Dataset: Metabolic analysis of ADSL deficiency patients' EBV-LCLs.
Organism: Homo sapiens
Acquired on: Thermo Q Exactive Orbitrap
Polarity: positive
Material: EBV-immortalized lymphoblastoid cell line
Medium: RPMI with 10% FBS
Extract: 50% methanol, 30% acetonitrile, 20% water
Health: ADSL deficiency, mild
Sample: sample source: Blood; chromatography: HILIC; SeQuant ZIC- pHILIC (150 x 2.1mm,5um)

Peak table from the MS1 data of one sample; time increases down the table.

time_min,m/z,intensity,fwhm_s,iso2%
15.83,70.064,1.0e5,14,-
15.83,292.198,8.4e4,6,-
15.85,175.127,5.1e5,10,-
15.85,98.984,4.3e5,9,-
15.85,175.108,2.7e5,14,-
15.85,238.898,1.7e5,154,-
15.85,175.056,1.5e5,15,-
15.87,175.141,3.7e5,8,-
15.87,175.094,2.9e5,15,-
15.87,212.106,2.0e5,232,-
15.87,188.176,1.7e5,61,-
15.87,145.108,1.6e5,22,-
15.87,200.128,1.2e5,337,-
15.87,165.068,1.0e5,238,-
15.89,175.143,2.4e5,15,-
15.89,360.047,1.4e5,285,-
15.89,257.933,9.1e4,9,-
15.89,128.082,8.6e4,222,-
15.91,98.984,4.1e5,8,-
15.91,175.113,2.8e5,9,-
15.91,175.129,1.7e5,11,-
15.91,111.044,1.4e5,356,-
15.91,139.050,1.2e5,11,-
15.94,89.060,7.9e4,103,-
15.96,166.064,1.3e5,232,-
15.98,621.694,1.0e5,10,-
15.98,267.159,1.0e5,121,-
15.98,223.133,9.0e4,245,-
16.00,168.123,1.3e5,284,-
16.02,139.050,1.1e5,8,-
16.04,189.135,4.3e5,15,-
16.06,179.128,7.9e4,145,-
16.08,183.113,9.2e4,81,-
16.10,211.108,9.5e4,9,-
16.10,168.066,8.8e4,50,-
16.13,181.048,7.8e4,15,-
16.15,275.258,9.9e4,394,-
16.17,212.109,8.3e4,48,-
16.19,157.028,2.6e5,275,-
16.19,432.280,2.1e5,407,-
16.19,212.085,2.0e5,39,-
16.19,218.110,1.7e5,248,-
16.19,168.066,9.0e4,32,-
16.19,89.060,8.1e4,117,-
16.25,337.899,2.1e5,11,-
16.25,709.648,1.1e5,27,-
16.27,212.063,1.0e5,121,-
16.30,98.984,4.4e5,10,-
16.32,220.118,8.3e4,112,-
16.38,218.186,6.5e5,42,-
16.38,621.443,1.9e5,14,-
16.38,155.107,9.9e4,282,-
16.38,280.164,9.6e4,273,-
16.38,140.070,8.5e4,8,-
16.40,98.984,3.8e5,5,-
16.40,621.193,1.1e5,8,-
16.40,206.140,7.8e4,255,-
16.42,139.050,1.3e5,43,-
16.42,372.186,8.0e4,126,-
16.47,140.070,8.2e4,6,-
16.49,182.081,9.9e4,348,-
16.51,348.029,1.5e5,278,-
16.51,226.068,1.5e5,123,-
16.51,142.123,1.0e5,338,-
16.51,262.144,8.7e4,75,-
16.55,205.118,7.8e4,107,-
16.59,709.791,1.9e5,13,-
16.61,98.984,4.4e5,13,-
16.61,264.159,8.5e4,209,-
16.61,140.070,8.3e4,8,-
16.61,132.077,7.9e4,128,-
16.63,97.991,9.2e5,252,-
16.63,136.076,6.0e5,409,-
16.63,128.071,3.2e5,402,-
16.63,146.081,2.1e5,374,-
16.63,358.050,1.7e5,279,-
16.63,193.095,1.5e5,108,-
16.63,214.144,7.8e4,18,-
16.65,141.051,1.8e5,191,-
16.65,124.041,8.7e4,117,-
16.72,140.070,9.1e4,14,-
16.78,405.200,2.0e5,129,-
16.78,212.087,1.8e5,78,-
16.80,709.647,8.2e4,10,-
16.82,174.992,1.7e5,224,-
16.82,621.193,9.2e4,25,-
16.87,104.082,8.4e4,22,-
16.89,98.984,4.3e5,18,-
16.89,225.148,9.0e4,336,-
16.97,828.590,1.1e5,10,-
17.02,140.070,1.2e5,17,-
17.06,143.011,9.0e4,234,-
17.08,236.113,1.4e5,283,-
17.10,123.040,6.8e5,273,-
17.10,98.984,4.3e5,9,-
17.12,180.044,9.9e5,302,-
17.12,164.067,8.1e5,271,-
17.12,139.050,1.3e5,71,-
17.14,88.112,2.1e5,337,-
17.16,197.117,1.6e5,279,-
